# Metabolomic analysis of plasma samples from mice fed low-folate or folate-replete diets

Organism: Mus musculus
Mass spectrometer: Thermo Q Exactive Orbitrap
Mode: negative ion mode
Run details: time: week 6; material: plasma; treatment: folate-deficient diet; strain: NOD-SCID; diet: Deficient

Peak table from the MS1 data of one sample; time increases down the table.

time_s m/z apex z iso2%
460 414.000 7.6e4 - -
460 869.919 7.1e4 - -
460 966.244 6.3e4 - -
460 269.000 4.6e4 - -
460 271.094 4.2e4 - -
460 850.906 3.9e4 - -
460 427.087 3.9e4 - -
460 366.056 3.9e4 - -
460 521.944 3.2e4 - -
460 210.078 3.1e4 - -
460 384.001 3.0e4 - -
460 323.988 2.7e4 - -
460 336.022 2.7e4 - -
460 300.121 2.6e4 - -
460 255.036 2.4e4 - -
460 172.062 2.4e4 - -
461 401.183 1.4e5 - -
461 405.105 1.2e5 1 -
461 869.519 8.2e4 2 -
461 594.213 4.9e4 - -
461 431.107 3.7e4 - -
461 604.239 3.4e4 - -
461 348.007 2.6e4 - -
463 163.040 1.2e5 - -
463 399.098 1.1e5 - -
463 217.120 8.6e4 - -
463 869.719 8.3e4 - -
463 369.111 7.2e4 - -
463 421.080 5.9e4 - -
463 795.241 3.4e4 - -
463 319.068 3.4e4 - -
463 392.147 2.8e4 - -
463 342.168 2.7e4 - -
463 380.907 2.5e4 - -
464 189.091 1.7e5 - -
464 432.010 1.2e5 1 -
464 415.133 8.5e4 - -
464 119.050 7.5e4 - -
464 870.119 7.2e4 - -
464 409.125 5.9e4 - -
464 243.088 4.9e4 - -
464 180.076 4.6e4 - -
464 342.044 3.9e4 - -
464 228.050 3.5e4 - -
464 461.978 3.5e4 - -
464 362.019 3.1e4 - -
464 281.151 2.9e4 - -
464 586.180 2.9e4 - -
464 372.095 2.6e4 - -
464 243.045 2.6e4 - -
464 199.062 2.5e4 - -
464 358.004 2.4e4 - -
464 364.949 2.4e4 - -
465 212.076 2.4e5 - -
465 142.999 1.4e5 - -
465 168.078 1.4e5 - -
465 286.971 1.2e5 - -
465 208.994 1.2e5 - -
465 403.178 8.3e4 - -
465 215.093 8.1e4 - -
465 252.069 7.8e4 - -
465 360.124 7.7e4 - -
465 258.015 5.5e4 - -
465 330.998 4.2e4 - -
465 253.020 4.1e4 - -
465 304.982 3.8e4 - -
465 302.056 3.8e4 - -
465 155.002 3.6e4 - -
465 423.164 3.1e4 - -
465 112.988 2.6e4 - -
465 207.997 2.5e4 - -
465 318.041 2.5e4 - -
465 328.156 2.5e4 - -
466 119.035 8.9e4 - -
466 413.137 6.3e4 - -
466 442.037 3.8e4 - -
466 172.071 3.4e4 - -
466 285.975 3.4e4 - -
466 363.057 3.4e4 - -
466 167.054 3.2e4 - -
466 145.015 2.5e4 - -
466 341.162 2.5e4 - -
466 239.113 2.4e4 - -
467 343.065 2.8e4 - -
467 359.173 2.4e4 - -
468 212.024 2.8e5 - -
468 966.356 9.8e4 3 -
468 189.077 5.0e4 - -
468 275.936 3.1e4 - -
468 396.168 2.9e4 - -
468 379.138 2.6e4 - -
470 966.578 1.3e5 - -
470 289.105 5.4e4 - -
470 419.186 3.2e4 - -
470 88.004 2.6e4 - -
471 88.041 3.7e4 - -
471 301.141 2.4e4 - -
472 324.073 9.2e4 - -
472 246.099 6.2e4 - -
472 245.044 2.6e4 - -
473 216.088 6.6e4 - -
474 219.052 7.9e4 - -
474 341.173 3.7e4 - -
476 216.100 1.2e5 - -
476 283.069 2.7e4 - -
476 118.051 2.5e4 - -
477 222.099 8.9e4 - -
477 967.023 7.2e4 - -
478 101.025 2.0e5 - -
478 292.892 1.5e5 - -
478 290.069 4.4e4 - -
478 297.120 4.1e4 - -
478 206.031 3.3e4 - -
478 327.161 3.1e4 - -
478 96.970 3.0e4 - -
478 141.017 3.0e4 - -
479 155.947 1.1e5 - -
479 156.944 8.4e4 - -
479 967.133 3.1e4 - -
479 485.152 3.0e4 - -
479 166.047 2.5e4 - -
480 343.116 1.1e5 - -
480 215.057 7.0e4 - -
480 966.912 6.7e4 - -
480 167.014 6.1e4 - -
480 251.078 3.6e4 - -
480 120.997 2.7e4 - -
482 277.087 2.8e5 1 -
482 185.046 2.9e4 - -
482 190.036 2.7e4 - -
483 242.115 2.5e5 1 -
483 129.020 2.1e5 - -
483 313.069 1.4e5 - -
483 194.940 1.1e5 - -
483 437.989 4.2e4 - -
483 172.955 3.8e4 - -
483 416.081 3.6e4 - -
483 306.102 3.2e4 - -
483 330.048 2.7e4 - -
483 419.012 2.6e4 - -
483 135.971 2.5e4 - -
483 156.952 2.5e4 - -
484 140.072 1.3e5 - -
484 438.986 1.3e5 - -
484 282.034 8.0e4 - -
484 153.017 4.3e4 - -
484 516.963 3.3e4 - -
484 132.067 3.3e4 - -
484 202.084 3.0e4 - -
484 244.083 2.7e4 - -
485 367.106 2.6e5 1 -
485 132.031 1.8e5 - -
485 360.012 1.4e5 - -
485 113.025 1.4e5 - -
485 215.033 1.2e5 - -
485 225.089 5.3e4 - -
485 148.992 3.6e4 - -
485 206.950 3.6e4 - -
485 383.115 2.6e4 - -
486 301.105 1.1e5 - -
486 366.110 7.2e4 - -
486 342.121 6.2e4 - -
486 217.030 5.0e4 - -
486 137.987 4.4e4 - -
486 239.104 3.2e4 - -
488 417.189 2.7e4 - -
488 398.874 2.7e4 - -
489 313.057 2.0e5 1 -
489 154.063 4.2e4 - -
489 250.037 2.6e4 - -
489 276.055 2.4e4 - -
490 323.080 1.1e5 - -
490 222.916 3.5e4 - -
490 244.906 3.2e4 - -
490 125.025 2.8e4 - -
490 279.907 2.5e4 - -
490 201.125 2.4e4 - -
491 102.056 1.3e5 - -
491 228.932 7.2e4 - -
491 156.956 4.8e4 - -
491 199.955 2.6e4 - -
491 291.073 2.5e4 - -
492 111.020 1.1e5 - -
492 204.914 6.7e4 - -
492 254.016 6.3e4 - -
492 312.012 6.2e4 - -
492 140.978 5.6e4 - -
492 175.062 5.5e4 - -
492 204.031 5.2e4 - -
492 344.103 5.1e4 - -
492 146.083 4.8e4 - -
492 112.988 2.6e4 - -
493 287.053 2.1e5 1 -
493 338.005 1.7e5 - -
493 122.968 8.3e4 - -
493 134.973 6.7e4 - -
493 290.089 4.9e4 - -
493 415.982 3.2e4 - -
493 195.075 3.1e4 - -
493 171.078 3.1e4 - -
493 375.127 3.0e4 - -
495 162.961 1.0e5 - -
495 188.940 7.5e4 - -
495 380.863 4.3e4 - -
495 186.021 4.0e4 - -
495 94.978 3.3e4 - -
495 355.099 3.1e4 - -
495 297.244 2.7e4 - -
496 358.881 8.6e4 - -
496 264.920 6.4e4 - -
496 255.954 4.5e4 - -
496 217.072 4.2e4 - -
496 287.125 3.6e4 - -
496 400.954 3.5e4 - -
496 266.918 3.3e4 - -
496 257.952 3.1e4 - -
496 340.987 3.0e4 - -
496 74.994 2.8e4 - -
496 122.033 2.7e4 - -
496 234.933 2.7e4 - -
497 195.051 1.5e5 - -
497 167.013 9.5e4 - -
497 868.696 4.5e4 - -
497 378.048 3.9e4 - -
497 966.129 2.7e4 - -
498 888.123 1.0e5 - -
498 173.082 9.0e4 - -
498 359.049 7.5e4 - -
498 986.914 6.1e4 - -
498 359.099 5.4e4 - -
498 152.996 5.2e4 - -
498 116.960 4.2e4 - -
498 356.066 3.5e4 - -
498 305.082 2.7e4 - -
499 245.115 2.8e5 - -
499 357.032 1.8e5 - -
499 182.032 1.3e5 - -
499 124.015 9.4e4 - -
499 396.972 6.1e4 - -
499 229.072 5.5e4 - -
499 184.062 4.9e4 - -
499 133.015 4.1e4 - -
499 514.191 3.9e4 - -
499 307.036 3.5e4 - -
499 267.097 3.3e4 - -
499 221.119 3.0e4 - -
499 207.002 3.0e4 - -
499 180.959 2.9e4 - -
499 246.994 2.6e4 - -
499 392.033 2.5e4 - -
501 166.014 2.4e5 - -
501 173.046 8.2e4 - -
501 887.719 6.2e4 - -
501 378.110 5.8e4 - -
501 338.053 5.0e4 - -
501 251.781 4.7e4 - -
501 986.691 4.5e4 - -
501 204.978 4.2e4 - -
501 333.070 4.1e4 - -
501 444.961 3.8e4 - -
501 331.054 3.5e4 - -
501 448.933 3.1e4 - -
501 205.072 3.1e4 - -
501 871.595 3.1e4 - -
501 231.088 3.0e4 - -
501 77.970 3.0e4 - -
501 894.591 2.5e4 - -
502 359.086 1.9e5 - -
502 163.025 1.3e5 - -
502 807.383 1.2e5 - -
502 177.041 1.1e5 - -
502 365.022 1.0e5 - -
502 249.783 9.6e4 - -
502 211.002 9.6e4 - -
502 413.073 6.9e4 - -
502 247.784 5.1e4 - -
502 258.783 5.0e4 - -
502 739.683 4.7e4 - -
503 167.852 2.5e5 - -
503 303.059 2.0e5 - -
503 171.848 1.2e5 - -
503 149.046 8.7e4 - -
503 807.201 7.4e4 - -
503 103.004 7.3e4 - -
503 329.125 5.8e4 - -
503 271.744 3.8e4 - -
503 160.850 3.5e4 - -
504 224.763 2.2e5 - -
504 334.993 1.7e5 1 -
504 220.767 1.3e5 - -
504 267.748 1.1e5 - -
504 269.746 8.1e4 - -
504 308.996 6.5e4 - -
504 383.084 6.0e4 - -
504 327.058 5.7e4 - -
504 347.048 5.7e4 - -
504 265.750 5.6e4 - -
504 391.018 5.1e4 - -
504 226.761 4.7e4 - -
504 325.041 4.4e4 - -
504 350.657 4.2e4 - -
504 307.708 4.0e4 - -
504 310.705 3.3e4 - -
504 332.126 3.1e4 - -
504 305.710 3.0e4 - -
504 141.056 2.7e4 - -
504 115.004 2.5e4 - -
505 225.796 1.9e5 - -
505 97.004 1.6e5 - -
505 238.008 1.2e5 - -
505 368.126 1.2e5 - -
505 246.948 7.5e4 - -
505 386.973 7.5e4 - -
505 308.708 6.7e4 - -
505 888.423 6.0e4 - -
505 227.794 5.1e4 - -
505 352.657 4.6e4 - -
505 157.012 4.5e4 - -
505 284.984 4.0e4 - -
505 304.708 4.0e4 - -
505 354.656 4.0e4 - -
505 333.996 3.7e4 - -
505 324.083 3.2e4 - -
505 324.099 3.1e4 - -
505 167.054 2.7e4 - -
505 267.025 2.7e4 - -
505 351.658 2.5e4 - -
506 279.053 2.6e5 - -
506 260.731 1.8e5 - -
506 258.733 1.6e5 - -
506 325.096 1.6e5 - -
506 127.898 1.5e5 - -
506 337.064 8.8e4 - -
506 888.023 8.2e4 - -
506 179.019 8.2e4 - -
506 346.081 7.9e4 - -
506 248.946 7.7e4 - -
506 394.959 7.3e4 - -
506 315.985 7.3e4 - -
506 278.057 5.6e4 - -
506 315.057 5.0e4 - -
506 264.727 4.4e4 - -
506 219.012 3.3e4 - -
506 516.925 2.6e4 - -
508 215.782 2.3e5 - -
508 211.787 1.4e5 - -
508 262.729 1.2e5 - -
508 259.732 8.9e4 - -
508 140.920 8.1e4 - -
508 257.734 7.5e4 - -
508 217.780 6.5e4 - -
508 256.736 5.6e4 - -
508 739.849 4.0e4 - -
508 135.036 4.0e4 - -
508 346.118 3.8e4 - -
508 153.093 3.0e4 - -
508 408.840 2.9e4 - -
509 255.823 9.5e4 - -
509 257.820 8.9e4 - -
509 220.777 8.3e4 - -
509 262.996 8.3e4 - -
509 182.811 8.1e4 - -
509 807.111 7.5e4 - -
509 142.918 7.1e4 - -
509 306.708 6.4e4 - -
509 807.018 4.9e4 - -
509 410.837 3.8e4 - -
509 288.993 3.6e4 - -
509 312.851 3.4e4 - -
509 334.857 2.9e4 - -
509 221.183 2.7e4 - -
510 330.862 2.8e5 1 101
510 173.829 1.8e5 - -
510 214.996 1.5e5 - -
510 344.147 9.5e4 - -
510 192.989 8.7e4 - -
510 224.013 7.3e4 - -
510 264.758 5.3e4 - -
510 255.882 4.8e4 - -
510 260.759 4.6e4 - -
510 253.884 4.0e4 - -
510 292.005 3.9e4 - -
510 290.007 3.2e4 - -
510 182.825 2.8e4 - -
510 305.055 2.8e4 - -
511 260.998 6.6e4 - -
511 236.963 5.4e4 - -
511 246.099 4.7e4 - -
511 316.880 4.0e4 - -
511 281.151 3.8e4 - -
511 328.926 3.7e4 - -
511 262.758 3.6e4 - -
511 290.991 3.4e4 - -
511 132.873 3.2e4 - -
511 94.993 2.8e4 - -
512 239.116 2.3e5 - -
512 138.860 2.0e5 - -
512 99.009 1.8e5 - -
512 228.088 1.6e5 - -
512 208.986 1.2e5 - -
